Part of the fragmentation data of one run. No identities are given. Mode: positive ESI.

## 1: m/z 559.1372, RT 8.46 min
main peaks: 225.0495,357.0728,559.1396
other peaks: 223.0668,224.0657,227.0399,287.0106,299.0649,300.0690,301.0678,302.0589,355.0697,356.0750,358.0721

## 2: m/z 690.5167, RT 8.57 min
main peaks: 311.2988,549.4957,550.4966,551.5115
other peaks: 184.0775,239.2443,312.3031,313.2754,552.5155

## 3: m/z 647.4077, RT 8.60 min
main peaks: 311.3011,647.4073
other peaks: 133.0933,312.2952,645.4553

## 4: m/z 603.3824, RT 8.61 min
main peaks: 311.3012,601.4417,603.3795
other peaks: 312.2955,601.3668

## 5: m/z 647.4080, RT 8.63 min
main peaks: 311.3011,647.4082
other peaks: 312.3045,645.4626

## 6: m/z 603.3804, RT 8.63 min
main peaks: 311.3006,603.3803
other peaks: 89.0625,133.0900,311.2560,312.3064,601.4291

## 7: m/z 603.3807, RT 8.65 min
main peaks: 311.2996,603.3798
other peaks: 89.0612,312.2966,479.2454,601.4393

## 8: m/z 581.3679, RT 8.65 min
main peaks: 311.2997,581.3656
other peaks: 87.0450,133.0863,177.1170,312.3050,313.3064,391.1990,578.3542,579.3612

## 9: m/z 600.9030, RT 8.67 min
main peaks: 311.2986,312.3022
other peaks: 133.0901,210.1212

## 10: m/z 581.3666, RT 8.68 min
main peaks: 311.2982,581.3673
other peaks: 85.1035,89.0609,133.0862,167.0527,312.3028,391.1946,435.2314,578.3629,579.3531

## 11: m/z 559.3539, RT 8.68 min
main peaks: 311.2986,559.3535
other peaks: 85.1026,111.0466,133.0880,144.0844,155.0707,312.2999,313.3042,556.8508,557.4082

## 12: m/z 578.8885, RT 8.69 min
main peaks: 311.2981,312.3048
other peaks: 89.0621,133.0898,313.2975,391.2042

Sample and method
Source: Leptospira
Instrument: maXis
Medium: medium with vitamin B12
Strain: Paris
Method: C18 LC-MS/MS positive mode, maXis
Project: Leptospira-media-test
